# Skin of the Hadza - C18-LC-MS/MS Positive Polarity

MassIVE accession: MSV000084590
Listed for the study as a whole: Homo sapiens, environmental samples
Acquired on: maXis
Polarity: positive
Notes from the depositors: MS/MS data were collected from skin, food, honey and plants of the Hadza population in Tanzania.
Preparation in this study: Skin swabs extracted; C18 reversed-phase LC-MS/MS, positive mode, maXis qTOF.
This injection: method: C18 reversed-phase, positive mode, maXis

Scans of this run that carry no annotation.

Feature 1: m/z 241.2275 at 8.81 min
m/z 90.9763 I 38
m/z 97.0988 I 39
m/z 140.9673 I 51
m/z 172.0965 I 46
m/z 173.9874 I 33
m/z 176.1286 I 32
m/z 182.0859 I 29
m/z 185.0896 I 29
m/z 198.2193 I 21
m/z 213.1089 I 39
m/z 213.2076 I 11
m/z 215.1541 I 49
m/z 241.2287 I 100

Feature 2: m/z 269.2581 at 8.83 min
m/z 111.1187 I 61
m/z 172.0443 I 54
m/z 172.0913 I 43
m/z 184.1306 I 55
m/z 186.1103 I 55
m/z 192.9974 I 52
m/z 201.1412 I 62
m/z 225.1031 I 61
m/z 241.1100 I 60
m/z 241.1532 I 43
m/z 251.1973 I 47
m/z 252.2256 I 63
m/z 255.1103 I 49
m/z 269.2582 I 100

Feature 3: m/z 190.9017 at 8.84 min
m/z 130.0865 I 44
m/z 148.1137 I 24
m/z 148.1307 I 25
m/z 149.0832 I 51
m/z 149.9535 I 100

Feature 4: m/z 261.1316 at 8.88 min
m/z 107.9642 I 6
m/z 125.0233 I 6
m/z 161.0993 I 13
m/z 165.0830 I 12
m/z 203.1255 I 9
m/z 257.2614 I 6
m/z 261.1290 I 100

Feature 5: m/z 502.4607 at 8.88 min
m/z 107.9704 I 15
m/z 128.9529 I 16
m/z 161.0203 I 15
m/z 162.0141 I 15
m/z 165.9271 I 14
m/z 184.8860 I 15
m/z 215.0317 I 22
m/z 218.9797 I 16
m/z 269.8713 I 18
m/z 272.1230 I 14
m/z 290.1521 I 18
m/z 499.3660 I 17
m/z 500.3405 I 15
m/z 502.4612 I 100

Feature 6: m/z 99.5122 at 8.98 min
m/z 88.0066 I 100
m/z 96.0087 I 98
m/z 97.0088 I 93

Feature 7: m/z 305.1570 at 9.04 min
m/z 111.1125 I 20
m/z 161.0994 I 16
m/z 162.9050 I 19
m/z 175.0748 I 19
m/z 186.9579 I 19
m/z 212.2304 I 13
m/z 220.0903 I 20
m/z 238.9016 I 12
m/z 248.1344 I 13
m/z 286.0890 I 19
m/z 287.1425 I 20
m/z 303.1432 I 16
m/z 303.1743 I 15
m/z 305.1584 I 100

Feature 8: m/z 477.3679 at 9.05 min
m/z 98.0632 I 69
m/z 114.0914 I 81
m/z 174.0241 I 68
m/z 183.2037 I 69
m/z 216.9251 I 69
m/z 233.1138 I 76
m/z 243.9369 I 100
m/z 293.0992 I 82
m/z 311.3290 I 76
m/z 411.1384 I 72
m/z 435.3293 I 85
m/z 466.1078 I 85
m/z 474.3364 I 75
m/z 475.3301 I 75

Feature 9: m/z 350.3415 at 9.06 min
m/z 80.9472 I 4
m/z 109.1180 I 4
m/z 110.1005 I 6
m/z 111.1146 I 4
m/z 137.0994 I 4
m/z 171.0262 I 4
m/z 226.9479 I 4
m/z 235.2069 I 4
m/z 240.1478 I 4
m/z 253.2465 I 5
m/z 291.2844 I 4
m/z 304.2103 I 4
m/z 321.3127 I 7
m/z 350.3415 I 100

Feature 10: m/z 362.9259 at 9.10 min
m/z 90.9772 I 70
m/z 92.9880 I 29
m/z 158.9640 I 56
m/z 224.0723 I 34
m/z 226.9516 I 100
m/z 296.1090 I 32
m/z 304.1687 I 33
m/z 308.3404 I 28
m/z 315.1328 I 40
m/z 315.1927 I 29
m/z 345.2958 I 26
m/z 360.8243 I 33
m/z 361.1462 I 43
m/z 361.2220 I 39

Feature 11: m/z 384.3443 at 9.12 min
m/z 98.1045 I 17
m/z 123.1166 I 17
m/z 136.8690 I 15
m/z 171.1355 I 16
m/z 184.8887 I 24
m/z 216.9163 I 17
m/z 236.2051 I 14
m/z 257.0989 I 14
m/z 260.1395 I 19
m/z 337.3327 I 21
m/z 338.3412 I 100
m/z 339.3439 I 33
m/z 340.3410 I 15
m/z 382.3868 I 21

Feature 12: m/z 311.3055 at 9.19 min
m/z 107.0654 I 32
m/z 107.9647 I 26
m/z 109.0993 I 36
m/z 110.1046 I 31
m/z 135.0411 I 31
m/z 137.1320 I 25
m/z 161.0972 I 81
m/z 170.0734 I 24
m/z 173.1100 I 24
m/z 204.1441 I 26
m/z 230.0912 I 35
m/z 237.0829 I 32
m/z 251.9763 I 31
m/z 311.3068 I 100

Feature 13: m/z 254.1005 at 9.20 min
m/z 87.0432 I 53
m/z 118.0604 I 45
m/z 133.0833 I 64
m/z 141.0217 I 43
m/z 153.1082 I 58
m/z 172.1004 I 67
m/z 173.1859 I 34
m/z 186.1080 I 78
m/z 194.0817 I 100
m/z 195.0773 I 58
m/z 197.1237 I 60
m/z 213.1322 I 66
m/z 221.0174 I 31
m/z 225.1987 I 35

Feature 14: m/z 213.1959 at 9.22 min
m/z 97.0989 I 35
m/z 150.9314 I 16
m/z 153.0934 I 37
m/z 154.1210 I 45
m/z 155.0603 I 31
m/z 168.0879 I 25
m/z 170.1901 I 27
m/z 173.1048 I 45
m/z 195.1301 I 21
m/z 196.0922 I 30
m/z 213.1968 I 100

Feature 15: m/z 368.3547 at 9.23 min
m/z 97.1028 I 67
m/z 107.9663 I 48
m/z 133.9793 I 58
m/z 155.1173 I 51
m/z 162.0572 I 50
m/z 167.1741 I 60
m/z 191.1816 I 49
m/z 224.0813 I 52
m/z 241.1935 I 51
m/z 270.1295 I 56
m/z 320.2676 I 48
m/z 321.1399 I 57
m/z 366.3212 I 53
m/z 368.3588 I 100

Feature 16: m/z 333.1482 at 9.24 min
m/z 107.0675 I 45
m/z 107.9663 I 47
m/z 149.0590 I 66
m/z 175.1064 I 49
m/z 182.1102 I 30
m/z 188.1151 I 41
m/z 205.0797 I 60
m/z 206.9031 I 42
m/z 226.9565 I 50
m/z 231.1358 I 56
m/z 245.1277 I 45
m/z 264.2700 I 49
m/z 291.2030 I 36
m/z 333.1505 I 100

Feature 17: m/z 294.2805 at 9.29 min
m/z 90.9808 I 41
m/z 124.0870 I 35
m/z 139.1439 I 34
m/z 158.9653 I 75
m/z 221.1180 I 41
m/z 226.9563 I 100
m/z 226.9864 I 40
m/z 228.9556 I 33
m/z 237.0523 I 34
m/z 251.1281 I 33
m/z 254.1364 I 32
m/z 270.0707 I 37
m/z 278.1349 I 39
m/z 294.2783 I 99

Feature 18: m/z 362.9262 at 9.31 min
m/z 90.9752 I 86
m/z 158.9617 I 100
m/z 159.9658 I 23
m/z 161.0262 I 25
m/z 191.1129 I 25
m/z 226.9559 I 35
m/z 227.9534 I 23
m/z 236.1073 I 35
m/z 252.1152 I 40
m/z 273.2559 I 25
m/z 320.3353 I 24
m/z 361.1416 I 46
m/z 361.2249 I 25
m/z 361.2966 I 23

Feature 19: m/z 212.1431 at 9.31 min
m/z 106.0700 I 40
m/z 111.1125 I 27
m/z 112.0828 I 31
m/z 119.0628 I 26
m/z 133.0902 I 38
m/z 141.0973 I 31
m/z 153.1205 I 26
m/z 153.1378 I 34
m/z 153.9409 I 31
m/z 157.1096 I 25
m/z 169.0770 I 26
m/z 183.1042 I 26
m/z 195.0940 I 25
m/z 212.1455 I 100

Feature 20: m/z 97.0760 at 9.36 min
m/z 97.0460 I 49
m/z 97.0784 I 100

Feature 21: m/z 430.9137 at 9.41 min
m/z 91.0542 I 24
m/z 128.9530 I 23
m/z 133.0833 I 21
m/z 158.9664 I 55
m/z 165.1000 I 61
m/z 216.9193 I 20
m/z 226.9534 I 100
m/z 241.2306 I 23
m/z 254.8755 I 28
m/z 362.9273 I 19
m/z 365.2339 I 21
m/z 374.1790 I 21
m/z 390.3409 I 24
m/z 429.3134 I 20

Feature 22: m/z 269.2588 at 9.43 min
m/z 83.0827 I 10
m/z 132.9882 I 13
m/z 137.1134 I 14
m/z 155.0604 I 11
m/z 172.0967 I 11
m/z 186.1027 I 10
m/z 196.1746 I 14
m/z 203.0548 I 13
m/z 212.0945 I 10
m/z 213.1091 I 12
m/z 225.1988 I 11
m/z 227.1393 I 9
m/z 236.1227 I 12
m/z 269.2572 I 100

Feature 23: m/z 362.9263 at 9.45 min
m/z 80.9509 I 36
m/z 83.0193 I 50
m/z 90.9774 I 67
m/z 107.9705 I 41
m/z 123.0990 I 56
m/z 155.1124 I 31
m/z 158.9659 I 60
m/z 175.1133 I 31
m/z 184.8842 I 41
m/z 204.1385 I 38
m/z 226.9518 I 30
m/z 228.9558 I 42
m/z 303.2369 I 31
m/z 361.1499 I 100

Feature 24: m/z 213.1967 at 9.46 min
m/z 97.1029 I 25
m/z 99.0719 I 18
m/z 130.1207 I 4
m/z 153.1009 I 15
m/z 195.0914 I 4
m/z 195.1219 I 14
m/z 197.1126 I 15
m/z 206.9776 I 19
m/z 213.1957 I 100

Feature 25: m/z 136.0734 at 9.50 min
m/z 102.0043 I 9
m/z 110.9764 I 9
m/z 119.0542 I 100

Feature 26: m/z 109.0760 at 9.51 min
m/z 99.8333 I 28
m/z 109.0757 I 100

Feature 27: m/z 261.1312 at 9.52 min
m/z 80.9509 I 12
m/z 87.9676 I 8
m/z 158.9726 I 9
m/z 161.0819 I 10
m/z 161.1197 I 6
m/z 177.0139 I 3
m/z 186.1164 I 8
m/z 187.1131 I 12
m/z 194.1207 I 5
m/z 197.7888 I 7
m/z 203.0266 I 12
m/z 210.8946 I 5
m/z 245.1092 I 7
m/z 261.1306 I 100

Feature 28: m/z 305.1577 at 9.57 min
m/z 148.1115 I 11
m/z 153.1035 I 18
m/z 189.0217 I 18
m/z 219.1654 I 12
m/z 220.9586 I 11
m/z 231.0938 I 11
m/z 231.7471 I 11
m/z 234.0561 I 17
m/z 237.0311 I 9
m/z 237.0862 I 1
m/z 245.8787 I 11
m/z 303.1284 I 16
m/z 303.1817 I 17
m/z 305.1580 I 100

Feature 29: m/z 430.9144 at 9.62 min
m/z 90.9770 I 19
m/z 128.9531 I 20
m/z 154.0570 I 20
m/z 158.9622 I 43
m/z 159.9635 I 20
m/z 175.1119 I 22
m/z 220.1142 I 19
m/z 226.9516 I 100
m/z 306.9077 I 18
m/z 362.9315 I 17
m/z 387.2912 I 23
m/z 410.2325 I 18
m/z 428.7305 I 25
m/z 429.3010 I 28

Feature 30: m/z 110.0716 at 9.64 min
m/z 83.0592 I 44
m/z 97.7938 I 30
m/z 99.5133 I 62
m/z 110.0698 I 100

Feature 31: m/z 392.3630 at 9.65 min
m/z 80.9474 I 33
m/z 155.1101 I 25
m/z 158.9652 I 18
m/z 181.1297 I 25
m/z 216.1326 I 25
m/z 220.0405 I 20
m/z 224.0812 I 25
m/z 226.9518 I 36
m/z 333.1518 I 19
m/z 335.1750 I 19
m/z 337.2821 I 19
m/z 347.8020 I 19
m/z 349.3647 I 23
m/z 392.3631 I 100

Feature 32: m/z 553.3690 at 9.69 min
m/z 111.0687 I 27
m/z 151.1443 I 19
m/z 176.9664 I 22
m/z 317.9738 I 23
m/z 328.2013 I 21
m/z 360.3153 I 20
m/z 481.9773 I 19
m/z 504.3163 I 20
m/z 506.1306 I 25
m/z 550.5730 I 26
m/z 550.6302 I 26
m/z 551.4630 I 36
m/z 551.6257 I 40
m/z 553.3657 I 100

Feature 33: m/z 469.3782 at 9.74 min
m/z 111.1127 I 12
m/z 149.1321 I 14
m/z 163.0715 I 17
m/z 218.0133 I 14
m/z 232.9049 I 15
m/z 233.2266 I 13
m/z 245.0130 I 13
m/z 287.1764 I 13
m/z 343.2344 I 18
m/z 352.8108 I 14
m/z 353.0424 I 14
m/z 466.0444 I 12
m/z 467.3684 I 19
m/z 469.3775 I 100

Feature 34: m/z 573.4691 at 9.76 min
m/z 124.0855 I 100
m/z 129.1020 I 81
m/z 130.0958 I 60
m/z 155.0606 I 83
m/z 175.1147 I 66
m/z 184.8899 I 60
m/z 208.1723 I 79
m/z 216.9226 I 83
m/z 218.9331 I 74
m/z 219.1773 I 72
m/z 293.2802 I 66
m/z 301.2223 I 78
m/z 368.7728 I 61
m/z 390.9978 I 61

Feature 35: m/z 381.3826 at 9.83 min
m/z 101.0739 I 31
m/z 111.1163 I 35
m/z 158.9669 I 26
m/z 195.1250 I 19
m/z 268.0916 I 21
m/z 269.2625 I 21
m/z 294.3129 I 20
m/z 316.2038 I 19
m/z 323.1640 I 21
m/z 324.9571 I 20
m/z 338.3970 I 23
m/z 379.2967 I 26
m/z 379.3687 I 30
m/z 381.3853 I 100

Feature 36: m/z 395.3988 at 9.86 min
m/z 106.9526 I 35
m/z 138.1329 I 29
m/z 141.1023 I 31
m/z 155.1325 I 36
m/z 158.9626 I 74
m/z 196.1373 I 35
m/z 200.9572 I 38
m/z 226.9489 I 100
m/z 259.0862 I 34
m/z 270.9738 I 35
m/z 338.1008 I 33
m/z 393.2264 I 41
m/z 393.3616 I 39
m/z 395.3945 I 44

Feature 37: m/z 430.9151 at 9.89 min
m/z 90.9785 I 23
m/z 91.9787 I 7
m/z 117.0885 I 8
m/z 125.1371 I 8
m/z 158.9638 I 30
m/z 182.8976 I 8
m/z 226.9525 I 100
m/z 291.1257 I 10
m/z 294.0948 I 7
m/z 294.9420 I 8
m/z 295.0920 I 12
m/z 362.9253 I 18
m/z 363.9743 I 10
m/z 428.3483 I 8

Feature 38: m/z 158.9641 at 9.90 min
m/z 90.9775 I 100
m/z 98.1127 I 4
m/z 141.0988 I 15
m/z 158.9670 I 13

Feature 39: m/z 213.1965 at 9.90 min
m/z 97.1000 I 18
m/z 119.0609 I 15
m/z 136.0843 I 17
m/z 152.1482 I 15
m/z 154.0918 I 15
m/z 155.0484 I 12
m/z 161.1074 I 19
m/z 170.1879 I 16
m/z 171.0865 I 16
m/z 173.0817 I 20
m/z 173.8594 I 18
m/z 195.0918 I 12
m/z 197.1326 I 16
m/z 213.1980 I 100

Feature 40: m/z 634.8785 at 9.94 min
m/z 129.1001 I 11
m/z 158.9642 I 27
m/z 183.1236 I 11
m/z 213.1996 I 10
m/z 226.9513 I 100
m/z 226.9784 I 13
m/z 227.9556 I 24
m/z 242.9264 I 10
m/z 294.9384 I 24
m/z 362.9293 I 41
m/z 430.9139 I 35
m/z 491.1832 I 11
m/z 631.5565 I 11
m/z 632.3561 I 12

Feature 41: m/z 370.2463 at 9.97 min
m/z 79.0342 I 11
m/z 124.0872 I 100
m/z 125.0915 I 19
m/z 174.9412 I 11
m/z 201.1700 I 10
m/z 208.8472 I 12
m/z 247.1682 I 49
m/z 248.1682 I 22
m/z 290.2818 I 13
m/z 312.1936 I 12
m/z 323.0713 I 11
m/z 351.3525 I 13
m/z 368.3643 I 21
m/z 370.2426 I 17

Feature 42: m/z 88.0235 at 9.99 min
m/z 76.9309 I 47
m/z 80.0218 I 65
m/z 88.0237 I 100
